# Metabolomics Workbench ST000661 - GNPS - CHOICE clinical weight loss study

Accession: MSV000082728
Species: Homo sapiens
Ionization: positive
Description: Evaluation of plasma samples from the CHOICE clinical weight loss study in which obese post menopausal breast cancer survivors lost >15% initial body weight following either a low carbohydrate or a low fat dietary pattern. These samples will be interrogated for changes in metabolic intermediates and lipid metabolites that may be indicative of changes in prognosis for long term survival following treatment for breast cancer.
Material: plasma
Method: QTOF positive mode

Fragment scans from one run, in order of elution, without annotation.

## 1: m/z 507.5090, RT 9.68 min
High (above 50% of base peak): 195.035, 507.514. Mid (10-50%): 135.119, 255.234. Low (below 10%): 116.962, 219.207.

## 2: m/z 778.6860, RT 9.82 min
High (above 50% of base peak): 743.618, 778.677. Mid (10-50%): 221.048, 473.327, 522.525, 540.535, 577.519, 725.609. Low (below 10%): 193.016, 266.290, 461.291, 479.404, 479.425, 491.341, 504.516, 505.423, 519.437, 549.491, 713.559, 760.753, 761.640, 771.663.

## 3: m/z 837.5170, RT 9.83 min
High (above 50% of base peak): 837.518. Low (below 10%): 184.076, 340.009, 463.489, 551.513, 575.509.

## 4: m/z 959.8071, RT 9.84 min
High (above 50% of base peak): 874.695, 899.713, 923.703. Mid (10-50%): 59.064, 643.485, 901.701, 901.732, 923.755. Low (below 10%): 595.471, 597.503, 619.466, 621.496, 643.455, 647.506, 923.560.

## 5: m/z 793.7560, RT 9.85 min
High (above 50% of base peak): 495.439, 496.444, 519.441, 520.443, 548.474, 576.507. Mid (10-50%): 493.424, 494.426, 521.457, 522.460, 547.471, 550.489, 575.500, 577.518, 578.522, 604.538, 776.684. Low (below 10%): 549.486.

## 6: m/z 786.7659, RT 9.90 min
High (above 50% of base peak): 184.073, 786.764. Mid (10-50%): 264.268. Low (below 10%): 502.504, 504.515, 516.511, 530.529, 784.088.

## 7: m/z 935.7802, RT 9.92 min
High (above 50% of base peak): 850.696, 935.771. Mid (10-50%): 900.708. Low (below 10%): 59.066, 602.527, 932.786.

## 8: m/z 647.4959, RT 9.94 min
High (above 50% of base peak): 647.499. Mid (10-50%): 453.087. Low (below 10%): 143.086, 197.081, 198.087, 217.019, 217.037, 219.120, 259.057, 259.070, 411.039.

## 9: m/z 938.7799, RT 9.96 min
High (above 50% of base peak): 938.775. Mid (10-50%): 587.514, 599.496, 603.537, 610.582, 623.504, 625.526, 627.527, 921.746. Low (below 10%): 262.252, 600.486, 601.527, 610.503, 619.525, 622.492, 627.557, 636.626, 651.545, 878.649, 878.720, 920.835, 921.776.

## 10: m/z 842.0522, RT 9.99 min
High (above 50% of base peak): 579.525, 629.987, 630.007. Mid (10-50%): 184.074, 237.246, 266.275, 578.515, 776.563, 788.763, 824.059, 827.696. Low (below 10%): 499.460, 552.512.

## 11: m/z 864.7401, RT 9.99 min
High (above 50% of base peak): 197.081. Mid (10-50%): 198.084, 262.252, 577.519, 832.660, 846.675. Low (below 10%): 236.237, 237.111, 584.574, 610.588, 646.491, 668.619, 714.543, 782.620, 808.630, 861.982.

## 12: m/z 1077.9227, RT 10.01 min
High (above 50% of base peak): 1077.926. Mid (10-50%): 184.074, 925.719. Low (below 10%): 195.039, 623.507, 643.476, 645.479, 793.660, 795.674, 1050.676, 1074.484.

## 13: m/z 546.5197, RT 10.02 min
High (above 50% of base peak): 264.269, 546.523. Mid (10-50%): 262.260, 528.524. Low (below 10%): 264.290.

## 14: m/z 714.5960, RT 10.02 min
High (above 50% of base peak): 369.351. Mid (10-50%): 385.345. Low (below 10%): 161.132, 175.150, 243.205, 367.329, 367.363, 551.518.

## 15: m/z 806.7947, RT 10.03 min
High (above 50% of base peak): 535.469, 549.487, 806.795. Mid (10-50%): 184.073, 507.441, 509.453, 521.454, 522.521, 533.457, 540.541, 547.471, 550.554, 561.485, 563.499, 575.502, 577.517, 788.788. Low (below 10%): 285.244, 313.274, 519.439, 568.561, 591.531.

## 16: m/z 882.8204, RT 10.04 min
High (above 50% of base peak): 561.487, 563.501. Mid (10-50%): 549.485, 583.469, 585.488, 599.498, 601.515, 609.484, 623.502, 864.813, 865.726, 876.708. Low (below 10%): 262.253, 269.227, 287.237, 299.258, 337.272, 575.501, 584.574, 597.483, 611.504, 879.939.

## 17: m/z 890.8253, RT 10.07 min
High (above 50% of base peak): 603.532, 890.830. Mid (10-50%): 575.501, 577.518. Low (below 10%): 262.253, 264.267, 591.495, 610.589, 872.839, 873.749.

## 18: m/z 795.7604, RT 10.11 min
High (above 50% of base peak): 522.458, 550.489. Mid (10-50%): 495.438, 496.445, 521.454, 523.471, 524.474, 549.484, 551.503, 552.504, 577.517, 578.519. Low (below 10%): 313.273, 493.426, 494.435.

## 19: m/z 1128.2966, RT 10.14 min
High (above 50% of base peak): 1128.308. Mid (10-50%): 355.066. Low (below 10%): 147.068, 221.083, 281.053, 295.101, 341.017, 429.075, 429.093, 429.128, 503.107, 901.757.

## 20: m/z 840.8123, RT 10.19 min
High (above 50% of base peak): 840.818. Mid (10-50%): 262.255, 584.571. Low (below 10%): 236.238, 264.267, 364.356, 364.376, 558.557, 558.589, 573.505, 586.589, 612.613, 763.516, 793.542.

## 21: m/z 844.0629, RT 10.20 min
High (above 50% of base peak): 262.254, 545.474, 586.585, 631.992. Mid (10-50%): 264.268, 454.982, 588.591, 825.747.

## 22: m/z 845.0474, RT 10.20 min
High (above 50% of base peak): 547.466. Mid (10-50%): 184.083, 233.192, 264.267, 545.460, 549.487, 571.462, 573.494, 577.518, 577.529, 599.489, 826.813. Low (below 10%): 588.563, 601.553.

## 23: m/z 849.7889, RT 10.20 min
High (above 50% of base peak): 550.487, 551.492, 552.496, 574.493, 575.493, 576.501, 577.508, 578.514. Mid (10-50%): 548.475, 549.479, 553.506, 554.511, 573.495, 580.531, 604.529, 832.736. Low (below 10%): 579.523, 603.517, 603.539, 606.537, 814.728, 847.039.

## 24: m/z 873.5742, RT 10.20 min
High (above 50% of base peak): 575.503, 576.506, 599.502. Mid (10-50%): 573.487, 574.490, 600.506, 601.516, 602.521, 855.742, 856.744. Low (below 10%): 263.238, 577.516, 578.521.

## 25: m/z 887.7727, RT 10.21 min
High (above 50% of base peak): 878.722, 887.763. Low (below 10%): 576.507, 598.480, 601.526, 602.510, 607.527, 622.487, 869.842.

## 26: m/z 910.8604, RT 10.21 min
High (above 50% of base peak): 892.845. Mid (10-50%): 264.270, 563.502, 611.503, 612.610, 651.534, 893.757. Low (below 10%): 575.504, 577.518, 589.518, 601.522, 610.590, 613.521, 615.532, 623.500, 625.515, 630.614, 637.518.

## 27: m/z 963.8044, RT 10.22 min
High (above 50% of base peak): 878.731, 963.811. Low (below 10%): 601.503, 877.746, 903.695, 903.736, 905.755.

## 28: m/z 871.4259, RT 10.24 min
High (above 50% of base peak): 575.499, 599.497, 855.754. Mid (10-50%): 573.482, 575.525, 577.501, 577.527, 601.523. Low (below 10%): 261.225, 313.283.

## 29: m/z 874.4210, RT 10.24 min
High (above 50% of base peak): 575.500, 576.505, 600.505. Mid (10-50%): 573.485, 574.489, 577.513, 578.518, 599.500, 601.514, 602.523, 856.744, 857.748. Low (below 10%): 838.736.

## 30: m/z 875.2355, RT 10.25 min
High (above 50% of base peak): 575.498, 576.506, 577.509, 600.504, 601.510, 857.746. Mid (10-50%): 574.489, 578.521, 579.520, 599.500, 602.521, 603.521. Low (below 10%): 573.488, 839.746.

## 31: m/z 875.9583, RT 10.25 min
High (above 50% of base peak): 575.494, 576.501, 577.508, 578.513, 601.508, 602.512, 858.750. Mid (10-50%): 574.489, 579.523, 580.526, 600.505, 603.524, 604.525. Low (below 10%): 573.481, 599.499, 840.740, 857.757, 873.008.

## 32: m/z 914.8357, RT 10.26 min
High (above 50% of base peak): 599.501, 601.515, 603.533. Mid (10-50%): 265.252, 575.510, 625.515, 634.637, 881.754. Low (below 10%): 59.065, 175.150, 263.238, 337.275, 339.289, 525.465, 543.485, 597.484, 633.638, 863.750, 896.864, 898.779.

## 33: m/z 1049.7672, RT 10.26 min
High (above 50% of base peak): 195.036, 1049.767. Low (below 10%): 116.969.

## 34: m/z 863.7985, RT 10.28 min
High (above 50% of base peak): 563.496, 564.501, 565.508, 566.509, 603.526, 604.526. Mid (10-50%): 561.484, 562.490, 575.501, 576.505, 577.509, 578.513, 587.501, 588.504, 589.509, 590.512, 601.517, 602.522, 846.753. Low (below 10%): 263.238, 591.525, 592.526.

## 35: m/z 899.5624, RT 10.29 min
High (above 50% of base peak): 599.503, 600.506, 601.517, 602.520, 882.757. Mid (10-50%): 575.503, 603.535, 604.537, 625.514, 626.522, 881.757, 896.943. Low (below 10%): 261.222, 339.287, 576.505, 577.522, 578.519, 597.490, 598.490, 863.751, 864.743.

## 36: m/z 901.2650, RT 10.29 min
High (above 50% of base peak): 600.505, 601.510, 602.520, 603.524, 883.766. Mid (10-50%): 577.513, 599.497, 604.536, 605.539, 627.528, 865.757. Low (below 10%): 265.254, 576.503, 579.530, 598.490, 626.517, 897.956.

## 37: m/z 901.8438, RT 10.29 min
High (above 50% of base peak): 601.510, 602.516, 603.523, 604.528, 884.768. Mid (10-50%): 577.510, 599.502, 600.504, 605.541, 606.544, 627.529, 628.529. Low (below 10%): 59.064, 576.505, 578.513, 579.525, 626.520, 629.536, 866.755, 898.926.

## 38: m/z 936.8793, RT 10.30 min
High (above 50% of base peak): 589.518, 603.532, 637.516, 639.534, 919.773. Mid (10-50%): 299.237, 615.533, 623.502, 632.630, 635.496, 649.514, 651.535, 854.727, 878.723, 901.766, 918.860. Low (below 10%): 281.229, 313.252, 337.278, 339.290, 601.507, 617.557.

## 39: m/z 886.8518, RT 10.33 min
High (above 50% of base peak): 589.517, 599.502. Mid (10-50%): 587.502, 601.517, 869.758. Low (below 10%): 591.531, 613.516.

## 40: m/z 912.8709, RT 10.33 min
High (above 50% of base peak): 615.531, 912.866. Mid (10-50%): 589.517, 599.500, 601.513, 613.520, 630.615, 632.628, 894.862, 895.770. Low (below 10%): 566.527, 587.501, 591.524, 603.532, 612.601, 614.617, 617.543, 625.518, 627.533, 648.625, 650.638, 854.723.

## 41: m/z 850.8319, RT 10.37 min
High (above 50% of base peak): 576.507, 577.510. Mid (10-50%): 549.486, 550.491, 551.496, 552.506, 553.510, 575.503, 578.521, 579.525. Low (below 10%): 604.538, 605.540, 833.746.

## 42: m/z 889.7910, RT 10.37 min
High (above 50% of base peak): 889.792. Mid (10-50%): 577.508. Low (below 10%): 59.064, 550.488, 551.500, 552.508, 553.511, 573.490, 575.500, 575.527, 576.508, 578.521, 579.525, 590.514, 591.516, 592.529, 601.525, 602.505, 603.529, 607.538, 632.634, 871.851.

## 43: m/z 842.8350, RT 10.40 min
High (above 50% of base peak): 842.832. Mid (10-50%): 264.268, 586.597. Low (below 10%): 236.238, 236.253, 247.247, 250.253, 586.472, 614.619.

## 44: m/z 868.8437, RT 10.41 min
High (above 50% of base peak): 868.845. Mid (10-50%): 264.269, 612.605. Low (below 10%): 236.237, 250.254, 262.252, 584.575, 586.590, 614.619.

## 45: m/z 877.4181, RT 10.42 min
High (above 50% of base peak): 576.505, 577.512, 578.521, 579.525, 602.521, 603.525. Mid (10-50%): 575.501, 601.517, 859.765. Low (below 10%): 263.237, 265.252, 604.534, 605.539, 874.790.

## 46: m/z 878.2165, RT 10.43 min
High (above 50% of base peak): 577.510, 578.515, 579.524, 580.527, 603.524, 604.528. Mid (10-50%): 576.505, 602.521, 860.765. Low (below 10%): 575.502, 601.516, 605.541, 606.544.

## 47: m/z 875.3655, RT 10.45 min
High (above 50% of base peak): 575.503, 577.517, 601.518. Mid (10-50%): 602.524, 603.534, 857.760. Low (below 10%): 573.490, 576.506, 578.519.

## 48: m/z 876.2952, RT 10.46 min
High (above 50% of base peak): 575.502, 576.506, 578.519, 602.521. Mid (10-50%): 577.517, 601.516, 604.535, 858.760. Low (below 10%): 603.528.

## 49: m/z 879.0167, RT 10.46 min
High (above 50% of base peak): 577.511, 578.516, 579.522, 580.524, 604.528, 605.532. Mid (10-50%): 575.500, 576.506, 581.529, 602.528, 603.524, 606.542, 607.551, 861.773. Low (below 10%): 165.170, 601.519, 603.572.

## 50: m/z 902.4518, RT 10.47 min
High (above 50% of base peak): 601.516, 602.520, 603.531, 604.536. Mid (10-50%): 599.499, 600.504, 605.545, 627.533, 884.776, 900.792. Low (below 10%): 263.236, 265.250, 339.288, 577.516, 578.520, 606.554, 628.537, 883.770, 885.780.

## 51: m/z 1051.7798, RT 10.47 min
High (above 50% of base peak): 195.036, 918.749, 1051.788. Mid (10-50%): 116.968, 893.748, 918.790, 1000.808. Low (below 10%): 311.308, 577.536, 602.510, 906.794, 991.539, 1016.839.

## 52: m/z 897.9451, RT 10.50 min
High (above 50% of base peak): 894.755. Low (below 10%): 264.277, 599.501, 600.512, 612.501.

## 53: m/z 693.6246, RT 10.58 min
High (above 50% of base peak): 370.354, 371.359. Mid (10-50%): 369.350, 372.362, 693.633. Low (below 10%): 135.119, 633.483.

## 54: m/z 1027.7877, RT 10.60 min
High (above 50% of base peak): 195.035, 1027.773. Mid (10-50%): 603.534, 605.546, 651.544, 653.548, 882.757. Low (below 10%): 116.968, 168.983, 577.515, 577.530, 603.579, 625.532, 631.578, 653.578, 679.553, 881.774, 935.806, 950.613.

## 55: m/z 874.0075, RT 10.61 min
High (above 50% of base peak): 575.507, 576.506, 576.526, 600.501, 602.521, 856.744. Mid (10-50%): 264.266, 265.275, 266.271, 574.490, 577.531, 578.533, 591.546, 599.500, 601.523, 615.619, 616.621, 617.617, 855.853, 871.058. Low (below 10%): 573.463, 577.503.

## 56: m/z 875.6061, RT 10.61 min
High (above 50% of base peak): 577.522, 603.537. Mid (10-50%): 575.499, 576.511, 601.515. Low (below 10%): 313.270, 579.536, 602.517, 604.538, 857.736.

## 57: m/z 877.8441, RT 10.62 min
High (above 50% of base peak): 577.517, 578.520, 603.533, 604.536. Mid (10-50%): 576.506, 580.535. Low (below 10%): 265.253, 575.502, 579.532, 860.774, 875.017.

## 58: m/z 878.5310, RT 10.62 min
High (above 50% of base peak): 577.516, 578.520, 604.536. Mid (10-50%): 576.505, 579.525, 580.537, 603.531, 605.540. Low (below 10%): 265.253, 575.499.

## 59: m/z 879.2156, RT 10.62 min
High (above 50% of base peak): 578.521, 579.524, 604.536, 605.540. Mid (10-50%): 577.515, 603.533. Low (below 10%): 576.505, 580.536, 581.541, 861.780.

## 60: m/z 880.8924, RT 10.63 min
High (above 50% of base peak): 579.524, 580.528, 581.531, 606.545. Mid (10-50%): 577.512, 578.519, 604.537, 605.541, 607.547. Low (below 10%): 576.513, 582.546, 863.780.

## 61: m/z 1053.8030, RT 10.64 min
High (above 50% of base peak): 195.036, 1053.798. Low (below 10%): 116.969.

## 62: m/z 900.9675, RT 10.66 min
High (above 50% of base peak): 601.515, 603.532. Mid (10-50%): 575.502, 618.617, 627.532, 883.774, 896.769. Low (below 10%): 579.527, 599.496, 605.554, 629.541.

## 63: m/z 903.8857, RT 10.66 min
High (above 50% of base peak): 602.520, 603.532, 604.536, 606.551. Mid (10-50%): 601.517, 605.548, 886.792. Low (below 10%): 630.553, 900.948.
